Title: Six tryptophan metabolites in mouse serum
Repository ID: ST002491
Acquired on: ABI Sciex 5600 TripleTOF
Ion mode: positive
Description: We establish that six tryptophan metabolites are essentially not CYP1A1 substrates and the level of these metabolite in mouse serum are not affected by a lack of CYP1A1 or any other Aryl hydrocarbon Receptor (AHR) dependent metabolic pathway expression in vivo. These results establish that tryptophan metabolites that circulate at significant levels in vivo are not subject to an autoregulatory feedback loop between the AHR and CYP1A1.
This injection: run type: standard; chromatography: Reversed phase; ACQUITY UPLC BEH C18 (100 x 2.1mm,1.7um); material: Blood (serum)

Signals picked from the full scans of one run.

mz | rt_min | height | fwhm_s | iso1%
258.8845 | 6.13 | 1.8e2 | 23 | -
274.0951 | 6.13 | 1.5e2 | 10 | -
148.9333 | 6.13 | 1.4e2 | 13 | -
171.9938 | 6.13 | 1.1e2 | 13 | -
253.1822 | 6.13 | 1.0e2 | 26 | -
313.9060 | 6.13 | 9.8e1 | 31 | -
223.0946 | 6.13 | 9.6e1 | 10 | -
67.0211 | 6.13 | 9.1e1 | 23 | -
275.8869 | 6.13 | 8.4e1 | 34 | -
229.1398 | 6.13 | 6.9e1 | 18 | -
215.1288 | 6.13 | 6.7e1 | 18 | -
110.0592 | 6.13 | 3.9e1 | 47 | -
332.0957 | 6.17 | 1.1e2 | 70 | -
286.9204 | 6.17 | 6.2e1 | 26 | -
275.1605 | 6.22 | 2.9e2 | 13 | -
307.8635 | 6.22 | 3.6e1 | 23 | -
111.0806 | 6.26 | 4.2e1 | 28 | -
193.0840 | 6.30 | 1.9e2 | 18 | -
167.1052 | 6.30 | 7.1e1 | 16 | -
359.2006 | 6.30 | 6.5e1 | 26 | -
273.1680 | 6.30 | 4.7e1 | 28 | -
363.0793 | 6.30 | 4.0e1 | 18 | -
195.1196 | 6.35 | 8.2e1 | 23 | -
521.1374 | 6.35 | 7.5e1 | 21 | -
209.9438 | 6.35 | 7.4e1 | 65 | -
155.1048 | 6.35 | 7.3e1 | 18 | -
251.1251 | 6.35 | 6.4e1 | 34 | -
241.2532 | 6.35 | 5.4e1 | 44 | -
136.0608 | 6.35 | 4.1e1 | 31 | -
95.9524 | 6.35 | 3.1e1 | 16 | -
309.2005 | 6.39 | 1.9e2 | 16 | -
355.1082 | 6.39 | 1.3e2 | 18 | -
144.0650 | 6.39 | 1.1e2 | 21 | -
385.3166 | 6.39 | 1.0e2 | 23 | -
361.2365 | 6.39 | 1.0e2 | 21 | -
123.0540 | 6.39 | 9.2e1 | 18 | -
159.1110 | 6.39 | 8.8e1 | 21 | -
136.1127 | 6.39 | 5.6e1 | 28 | -
194.0889 | 6.39 | 5.5e1 | 13 | -
285.8811 | 6.43 | 2.0e2 | 21 | -
141.0706 | 6.43 | 1.3e2 | 28 | -
215.0889 | 6.43 | 1.3e2 | 39 | -
293.8562 | 6.43 | 1.2e2 | 34 | -
169.0846 | 6.43 | 9.2e1 | 21 | -
253.9101 | 6.43 | 8.5e1 | 21 | -
117.9585 | 6.43 | 6.6e1 | 34 | -
179.1053 | 6.43 | 3.8e1 | 73 | -
371.3163 | 6.48 | 1.2e2 | 28 | -
279.1584 | 6.48 | 1.1e2 | 21 | -
234.9419 | 6.48 | 8.2e1 | 23 | -
123.0803 | 6.48 | 7.3e1 | 47 | -
83.9402 | 6.48 | 7.1e1 | 28 | -
135.9258 | 6.48 | 4.9e1 | 49 | -
445.1188 | 6.52 | 1.1e2 | 23 | -
218.9277 | 6.52 | 8.6e1 | 34 | -
177.0901 | 6.52 | 7.8e1 | 67 | -
123.0991 | 6.52 | 7.6e1 | 39 | -
131.1162 | 6.52 | 6.7e1 | 16 | -
80.0497 | 6.52 | 6.1e1 | 52 | -
139.9860 | 6.52 | 5.8e1 | 60 | -
204.0968 | 6.52 | 5.6e1 | 18 | -
118.0857 | 6.56 | 5.6e2 | 645 | -
294.8637 | 6.61 | 7.6e1 | 28 | -
281.1344 | 6.61 | 6.5e1 | 49 | -
116.9739 | 6.61 | 3.2e1 | 28 | -
185.1149 | 6.65 | 2.5e2 | 10 | -
356.2796 | 6.65 | 2.2e2 | 26 | -
519.1378 | 6.65 | 1.8e2 | 31 | -
62.8655 | 6.65 | 8.4e1 | 10 | -
157.9669 | 6.65 | 6.6e1 | 36 | -
69.0446 | 6.65 | 5.8e1 | 26 | -
88.0750 | 6.65 | 4.9e1 | 101 | -
56.9646 | 6.65 | 3.3e1 | 39 | -
384.3104 | 6.69 | 2.4e2 | 67 | -
371.1019 | 6.69 | 1.9e2 | 28 | -
348.8886 | 6.69 | 1.7e2 | 10 | -
195.1002 | 6.69 | 1.6e2 | 18 | -
171.9924 | 6.69 | 1.0e2 | 10 | -
87.9254 | 6.69 | 8.8e1 | 13 | -
178.1241 | 6.69 | 8.6e1 | 18 | -
309.1312 | 6.69 | 7.5e1 | 26 | -
138.9762 | 6.69 | 6.8e1 | 18 | -
91.0532 | 6.69 | 6.4e1 | 36 | -
153.0903 | 6.69 | 4.9e1 | 62 | -
288.9219 | 6.69 | 4.8e1 | 23 | -
263.9004 | 6.69 | 3.5e1 | 18 | -
121.0654 | 6.69 | 3.2e1 | 21 | -
239.0891 | 6.74 | 3.7e2 | 16 | 15
182.1899 | 6.74 | 2.8e2 | 8 | -
209.0805 | 6.74 | 7.3e1 | 21 | -
315.1512 | 6.74 | 4.3e1 | 26 | -
213.0739 | 6.74 | 4.2e1 | 28 | -
199.0942 | 6.78 | 1.3e2 | 8 | -
70.9909 | 6.78 | 3.5e1 | 18 | -
303.8835 | 6.82 | 1.0e2 | 21 | -
137.9875 | 6.82 | 3.1e1 | 26 | -
177.0550 | 6.87 | 5.3e1 | 23 | -
158.0965 | 6.87 | 4.4e1 | 13 | -
313.8789 | 6.87 | 3.9e1 | 26 | -
87.9430 | 6.87 | 2.8e1 | 18 | -
359.2043 | 6.91 | 5.2e1 | 28 | -
275.8868 | 6.95 | 1.5e2 | 39 | -
385.3179 | 6.95 | 9.5e1 | 18 | -
226.9108 | 6.95 | 6.9e1 | 23 | -
181.0843 | 6.95 | 6.9e1 | 10 | -
279.1622 | 6.95 | 5.7e1 | 28 | -
178.1599 | 6.95 | 4.7e1 | 18 | -
291.8602 | 6.95 | 3.7e1 | 18 | -
159.1131 | 6.95 | 3.2e1 | 13 | -
257.1471 | 6.99 | 2.0e2 | 36 | -
457.2653 | 6.99 | 9.0e1 | 26 | -
303.1409 | 6.99 | 8.3e1 | 28 | -
128.9710 | 6.99 | 8.2e1 | 54 | -
114.0905 | 6.99 | 8.0e1 | 85 | -
140.9592 | 6.99 | 6.9e1 | 21 | -
134.0807 | 6.99 | 6.7e1 | 34 | -
225.1113 | 6.99 | 6.3e1 | 60 | -
195.0636 | 6.99 | 5.0e1 | 21 | -
241.1043 | 7.04 | 2.3e2 | 18 | -
126.9610 | 7.04 | 2.1e2 | 111 | -
371.3153 | 7.04 | 1.5e2 | 18 | -
384.2531 | 7.04 | 1.4e2 | 10 | -
253.1387 | 7.04 | 1.3e2 | 13 | -
183.0999 | 7.04 | 8.4e1 | 26 | -
351.0995 | 7.04 | 7.5e1 | 26 | -
257.2453 | 7.04 | 7.5e1 | 23 | -
251.1256 | 7.04 | 7.2e1 | 34 | -
139.0747 | 7.04 | 7.0e1 | 26 | -
219.1740 | 7.04 | 5.5e1 | 47 | -
157.0444 | 7.04 | 5.0e1 | 26 | -
109.1005 | 7.08 | 7.2e2 | 10 | -
355.1078 | 7.08 | 1.5e2 | 23 | -
216.9228 | 7.08 | 1.2e2 | 23 | -
77.9984 | 7.08 | 1.1e2 | 16 | -
261.1301 | 7.08 | 9.9e1 | 26 | -
363.0738 | 7.08 | 9.5e1 | 49 | -
211.0941 | 7.08 | 8.8e1 | 78 | -
143.0805 | 7.08 | 8.2e1 | 57 | -
95.0859 | 7.08 | 7.8e1 | 18 | -
123.0957 | 7.08 | 6.1e1 | 41 | -
165.0905 | 7.08 | 5.9e1 | 31 | -
195.1192 | 7.08 | 5.9e1 | 34 | -
209.1149 | 7.08 | 5.0e1 | 47 | -
301.1415 | 7.12 | 1.8e2 | 21 | -
336.1288 | 7.12 | 1.4e2 | 78 | -
271.1525 | 7.12 | 1.4e2 | 13 | -
365.1379 | 7.12 | 1.4e2 | 28 | -
62.8660 | 7.12 | 1.3e2 | 18 | -
67.9992 | 7.12 | 1.0e2 | 18 | -
56.1542 | 7.12 | 8.6e1 | 10 | -
148.9316 | 7.12 | 8.1e1 | 34 | -
67.0215 | 7.12 | 7.6e1 | 23 | -
179.0686 | 7.12 | 6.8e1 | 67 | -
185.9229 | 7.12 | 5.6e1 | 28 | -
139.1127 | 7.12 | 5.2e1 | 21 | -
190.9329 | 7.17 | 3.5e2 | 142 | -
313.9048 | 7.17 | 1.7e2 | 21 | -
436.3429 | 7.17 | 1.5e2 | 21 | -
336.1330 | 7.17 | 1.2e2 | 34 | -
145.9539 | 7.17 | 1.1e2 | 44 | -
296.8649 | 7.17 | 9.1e1 | 28 | -
310.1148 | 7.17 | 8.2e1 | 41 | -
193.1192 | 7.17 | 6.9e1 | 13 | -
225.9134 | 7.17 | 6.0e1 | 28 | -
140.9934 | 7.21 | 8.3e1 | 21 | -
279.1204 | 7.21 | 6.7e1 | 10 | -
243.1200 | 7.21 | 5.2e1 | 41 | -
136.0610 | 7.21 | 4.6e1 | 78 | -
273.1676 | 7.25 | 5.5e2 | 16 | 15
251.1844 | 7.25 | 7.8e1 | 23 | -
56.0488 | 7.25 | 4.2e1 | 18 | -
68.0115 | 7.30 | 1.2e3 | 681 | -
55.0101 | 7.30 | 2.1e2 | 34 | -
299.1480 | 7.38 | 6.5e2 | 10 | 20
151.0415 | 7.38 | 5.6e2 | 8 | -
165.0752 | 7.38 | 2.0e2 | 13 | -
398.0679 | 7.38 | 1.9e2 | 13 | -
519.1397 | 7.38 | 7.8e1 | 23 | -
241.2540 | 7.38 | 5.4e1 | 18 | -
209.0775 | 7.38 | 4.6e1 | 21 | -
194.1177 | 7.43 | 2.2e2 | 78 | -
135.0800 | 7.43 | 1.8e2 | 18 | -
211.0937 | 7.43 | 1.6e2 | 10 | -
171.1007 | 7.43 | 1.3e2 | 10 | -
445.1145 | 7.43 | 9.7e1 | 16 | -
205.0833 | 7.43 | 8.5e1 | 16 | -
171.9930 | 7.43 | 8.4e1 | 34 | -
221.1142 | 7.43 | 6.0e1 | 36 | -
295.8513 | 7.43 | 6.0e1 | 21 | -
287.1495 | 7.43 | 5.9e1 | 23 | -
297.0843 | 7.43 | 5.7e1 | 28 | -
393.2101 | 7.43 | 5.5e1 | 18 | -
101.9639 | 7.43 | 5.2e1 | 36 | -
178.1209 | 7.43 | 4.9e1 | 21 | -
207.1018 | 7.43 | 4.8e1 | 13 | -
115.9388 | 7.43 | 4.5e1 | 36 | -
240.0920 | 7.43 | 4.0e1 | 16 | -
679.3540 | 7.51 | 3.9e2 | 8 | -
679.7529 | 7.51 | 3.8e2 | 10 | -
566.4663 | 7.51 | 2.2e2 | 8 | -
